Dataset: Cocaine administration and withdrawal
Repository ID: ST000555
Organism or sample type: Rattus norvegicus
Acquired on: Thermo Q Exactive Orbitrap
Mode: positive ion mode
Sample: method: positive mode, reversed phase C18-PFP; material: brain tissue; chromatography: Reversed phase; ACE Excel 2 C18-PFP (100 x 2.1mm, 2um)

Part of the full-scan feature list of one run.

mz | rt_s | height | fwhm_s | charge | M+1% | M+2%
768.0 | 38 | 3.8e4 | 3 | - | - | -
838.4 | 38 | 3.7e4 | 5 | - | - | -
543.6 | 38 | 3.6e4 | 3 | - | - | -
840.8 | 38 | 3.6e4 | 5 | - | - | -
717.6 | 38 | 3.4e4 | 4 | - | - | -
546.0 | 38 | 3.3e4 | 3 | - | - | -
659.8 | 38 | 3.2e4 | 3 | - | - | -
542.8 | 38 | 3.2e4 | 5 | - | - | -
928.6 | 38 | 2.8e4 | 4 | - | - | -
852.6 | 38 | 2.7e4 | 4 | - | - | -
505.1 | 38 | 2.7e4 | 6 | - | - | -
692.5 | 38 | 2.5e4 | 4 | - | - | -
280.8 | 38 | 9.6e4 | 1 | - | - | -
799.5 | 38 | 7.5e4 | 3 | - | - | -
774.8 | 38 | 7.4e4 | 2 | 1 | 44 | -
762.3 | 38 | 7.0e4 | 3 | - | - | -
859.5 | 38 | 6.9e4 | 1 | - | - | -
864.9 | 38 | 6.6e4 | 3 | - | - | -
983.8 | 38 | 6.6e4 | 3 | - | - | -
908.5 | 38 | 6.5e4 | 2 | - | - | -
976.3 | 38 | 6.4e4 | 2 | - | - | -
843.6 | 38 | 6.4e4 | 2 | 1 | 66 | -
846.5 | 38 | 6.4e4 | 3 | - | - | -
871.1 | 38 | 6.3e4 | 2 | - | - | -
968.6 | 38 | 6.3e4 | 3 | - | - | -
722.4 | 38 | 6.2e4 | 3 | 1 | 59 | -
888.0 | 38 | 6.2e4 | 3 | - | - | -
728.4 | 38 | 6.1e4 | 3 | 1 | 51 | -
955.0 | 38 | 6.1e4 | 2 | 1 | 89 | -
911.0 | 38 | 6.0e4 | 3 | 1 | 90 | -
681.7 | 38 | 5.9e4 | 3 | - | - | -
570.1 | 38 | 5.9e4 | 2 | - | - | -
903.2 | 38 | 5.9e4 | 2 | 1 | 66 | -
916.8 | 38 | 5.8e4 | 3 | - | - | -
818.7 | 38 | 5.8e4 | 2 | - | - | -
811.3 | 38 | 5.8e4 | 2 | - | - | -
906.4 | 38 | 5.6e4 | 1 | - | - | -
566.7 | 38 | 5.6e4 | 3 | 1 | 59 | -
739.7 | 38 | 5.5e4 | 3 | - | - | -
615.9 | 38 | 5.5e4 | 3 | - | - | -
934.6 | 38 | 5.4e4 | 5 | - | - | -
807.6 | 38 | 5.4e4 | 3 | 1 | 78 | -
516.7 | 38 | 5.4e4 | 3 | - | - | -
612.8 | 38 | 5.4e4 | 4 | - | - | -
882.6 | 38 | 5.4e4 | 4 | - | - | -
773.2 | 38 | 5.4e4 | 2 | 1 | 63 | -
218.1 | 38 | 5.3e4 | 3 | - | - | -
894.9 | 38 | 5.2e4 | 3 | 1 | 86 | -
782.2 | 38 | 5.2e4 | 5 | - | - | -
814.4 | 38 | 5.2e4 | 3 | - | - | -
924.6 | 38 | 5.2e4 | 3 | 1 | 63 | -
575.7 | 38 | 5.2e4 | 3 | 1 | 57 | -
564.5 | 38 | 5.1e4 | 3 | - | - | -
841.8 | 38 | 5.1e4 | 3 | 1 | 81 | -
813.3 | 38 | 5.1e4 | 1 | - | - | -
764.7 | 38 | 5.1e4 | 5 | 1 | 46 | -
942.0 | 38 | 5.1e4 | 4 | - | - | -
769.9 | 38 | 5.0e4 | 3 | - | - | -
521.9 | 38 | 5.0e4 | 3 | - | - | -
695.7 | 38 | 5.0e4 | 3 | - | - | -
886.5 | 38 | 4.9e4 | 3 | 1 | 75 | -
740.7 | 38 | 4.9e4 | 5 | 1 | 70 | -
675.0 | 38 | 4.8e4 | 3 | 1 | 54 | -
629.9 | 38 | 4.8e4 | 4 | - | - | -
645.9 | 38 | 4.7e4 | 4 | - | - | -
921.5 | 38 | 4.5e4 | 3 | - | - | -
710.3 | 38 | 4.5e4 | 2 | - | - | -
483.3 | 38 | 4.4e4 | 1 | - | - | -
831.5 | 38 | 4.4e4 | 3 | - | - | -
840.2 | 38 | 4.3e4 | 5 | - | - | -
863.6 | 38 | 4.3e4 | 3 | - | - | -
832.5 | 38 | 4.2e4 | 4 | - | - | -
624.7 | 38 | 4.1e4 | 6 | - | - | -
469.8 | 38 | 4.0e4 | 3 | - | - | -
568.9 | 38 | 4.0e4 | 3 | - | - | -
702.4 | 38 | 3.9e4 | 3 | - | - | -
885.5 | 38 | 3.9e4 | 4 | - | - | -
539.0 | 38 | 3.9e4 | 2 | - | - | -
735.0 | 38 | 3.9e4 | 3 | - | - | -
753.6 | 38 | 3.9e4 | 3 | - | - | -
905.4 | 38 | 3.9e4 | 2 | - | - | -
923.8 | 38 | 3.8e4 | 3 | - | - | -
536.9 | 38 | 3.8e4 | 5 | - | - | -
475.6 | 38 | 3.8e4 | 2 | - | - | -
735.9 | 38 | 3.8e4 | 4 | - | - | -
611.9 | 38 | 3.8e4 | 2 | - | - | -
801.8 | 38 | 3.8e4 | 4 | - | - | -
707.4 | 38 | 3.7e4 | 3 | - | - | -
625.9 | 38 | 3.5e4 | 2 | - | - | -
560.8 | 38 | 3.4e4 | 5 | - | - | -
946.5 | 38 | 3.4e4 | 5 | - | - | -
777.9 | 38 | 3.4e4 | 3 | - | - | -
667.8 | 38 | 3.3e4 | 3 | - | - | -
780.0 | 38 | 3.3e4 | 3 | - | - | -
727.5 | 38 | 3.3e4 | 3 | - | - | -
620.9 | 38 | 3.2e4 | 3 | - | - | -
471.9 | 38 | 3.1e4 | 2 | - | - | -
532.3 | 38 | 3.1e4 | 3 | - | - | -
526.0 | 38 | 3.1e4 | 4 | - | - | -
500.0 | 38 | 3.1e4 | 5 | - | - | -
563.6 | 38 | 3.1e4 | 3 | - | - | -
938.2 | 38 | 3.1e4 | 3 | 1 | 91 | -
639.6 | 38 | 3.1e4 | 5 | - | - | -
644.6 | 38 | 3.0e4 | 7 | - | - | -
685.0 | 38 | 3.0e4 | 8 | - | - | -
755.6 | 38 | 2.9e4 | 3 | - | - | -
487.9 | 38 | 2.8e4 | 6 | - | - | -
689.5 | 38 | 2.8e4 | 4 | - | - | -
684.2 | 38 | 2.8e4 | 3 | - | - | -
771.3 | 38 | 2.7e4 | 2 | - | - | -
737.8 | 38 | 2.6e4 | 4 | - | - | -
822.0 | 38 | 2.6e4 | 3 | - | - | -
318.2 | 39 | 7.8e4 | 2 | - | - | -
315.9 | 39 | 7.1e4 | 3 | - | - | -
227.2 | 39 | 7.0e4 | 1 | - | - | -
819.7 | 39 | 7.0e4 | 2 | - | - | -
986.4 | 39 | 6.8e4 | 3 | 1 | 56 | -
943.7 | 39 | 6.7e4 | 4 | 1 | 63 | -
809.8 | 39 | 6.3e4 | 2 | - | - | -
964.6 | 39 | 6.3e4 | 3 | 1 | 64 | -
784.5 | 39 | 6.2e4 | 3 | - | - | -
854.3 | 39 | 6.1e4 | 3 | - | - | -
901.1 | 39 | 5.6e4 | 3 | - | - | -
962.0 | 39 | 5.6e4 | 3 | 1 | 62 | -
909.1 | 39 | 5.6e4 | 3 | - | - | -
847.6 | 39 | 5.5e4 | 3 | 1 | 71 | -
856.9 | 39 | 5.5e4 | 3 | 1 | 51 | -
853.0 | 39 | 5.4e4 | 3 | - | - | -
923.1 | 39 | 5.3e4 | 3 | - | - | -
924.2 | 39 | 5.2e4 | 4 | 1 | 68 | -
875.8 | 39 | 5.1e4 | 3 | - | - | -
826.4 | 39 | 5.1e4 | 3 | - | - | -
950.4 | 39 | 5.1e4 | 2 | 1 | 89 | -
877.5 | 39 | 4.9e4 | 3 | 1 | 76 | -
875.1 | 39 | 4.9e4 | 3 | - | - | -
972.7 | 39 | 4.9e4 | 2 | - | - | -
833.4 | 39 | 4.8e4 | 2 | 1 | 74 | -
914.8 | 39 | 4.6e4 | 4 | - | - | -
718.2 | 39 | 4.5e4 | 3 | - | - | -
783.6 | 39 | 4.5e4 | 3 | - | - | -
899.2 | 39 | 4.5e4 | 3 | - | - | -
931.7 | 39 | 4.4e4 | 5 | 1 | 82 | -
767.4 | 39 | 4.3e4 | 3 | - | - | -
976.8 | 39 | 4.3e4 | 4 | - | - | -
874.1 | 39 | 4.2e4 | 3 | - | - | -
941.4 | 39 | 4.2e4 | 4 | - | - | -
902.5 | 39 | 4.2e4 | 3 | - | - | -
690.9 | 39 | 4.1e4 | 4 | - | - | -
993.3 | 39 | 4.0e4 | 3 | - | - | -
823.8 | 39 | 4.0e4 | 3 | - | - | -
771.7 | 39 | 3.8e4 | 5 | - | - | -
869.2 | 39 | 3.8e4 | 3 | - | - | -
751.4 | 39 | 3.8e4 | 3 | - | - | -
781.5 | 39 | 3.7e4 | 3 | - | - | -
581.8 | 39 | 3.6e4 | 4 | - | - | -
590.5 | 39 | 3.3e4 | 4 | - | - | -
586.0 | 39 | 3.3e4 | 2 | - | - | -
634.8 | 39 | 3.2e4 | 3 | - | - | -
745.2 | 39 | 3.2e4 | 3 | - | - | -
541.8 | 39 | 3.2e4 | 4 | - | - | -
456.8 | 39 | 3.1e4 | 6 | - | - | -
703.2 | 39 | 3.1e4 | 5 | - | - | -
989.4 | 39 | 3.1e4 | 4 | 1 | 100 | -
700.2 | 39 | 2.8e4 | 4 | - | - | -
623.9 | 39 | 2.7e4 | 8 | - | - | -
267.0 | 39 | 1.0e5 | 1 | - | - | -
465.8 | 39 | 9.1e4 | 1 | - | - | -
231.0 | 39 | 8.4e4 | 1 | - | - | -
994.2 | 39 | 8.1e4 | 2 | - | - | -
931.2 | 39 | 7.2e4 | 3 | 1 | 62 | -
201.2 | 39 | 7.1e4 | 2 | - | - | -
858.6 | 39 | 6.9e4 | 3 | - | - | -
999.6 | 39 | 6.9e4 | 2 | - | - | -
889.3 | 39 | 6.6e4 | 2 | - | - | -
829.6 | 39 | 6.2e4 | 1 | - | - | -
337.3 | 39 | 6.0e4 | 1 | - | - | -
851.7 | 39 | 6.0e4 | 4 | - | - | -
523.0 | 39 | 5.7e4 | 3 | - | - | -
979.1 | 39 | 5.6e4 | 3 | 1 | 65 | -
935.7 | 39 | 5.6e4 | 4 | - | - | -
929.3 | 39 | 5.6e4 | 3 | 1 | 84 | -
756.7 | 39 | 5.4e4 | 3 | - | - | -
836.9 | 39 | 5.3e4 | 3 | - | - | -
697.2 | 39 | 5.3e4 | 2 | - | - | -
966.8 | 39 | 5.2e4 | 3 | - | - | -
975.3 | 39 | 5.2e4 | 3 | - | - | -
732.2 | 39 | 5.2e4 | 3 | - | - | -
94.0 | 39 | 5.2e4 | 1 | - | - | -
301.9 | 39 | 5.1e4 | 3 | - | - | -
656.9 | 39 | 5.1e4 | 6 | - | - | -
883.5 | 39 | 5.0e4 | 2 | - | - | -
849.8 | 39 | 5.0e4 | 4 | - | - | -
754.9 | 39 | 5.0e4 | 2 | - | - | -
900.1 | 39 | 4.9e4 | 2 | - | - | -
920.1 | 39 | 4.9e4 | 5 | - | - | -
862.1 | 39 | 4.7e4 | 3 | - | - | -
636.3 | 39 | 4.6e4 | 7 | - | - | -
680.5 | 39 | 4.5e4 | 5 | - | - | -
694.6 | 39 | 4.4e4 | 5 | - | - | -
786.6 | 39 | 4.4e4 | 2 | - | - | -
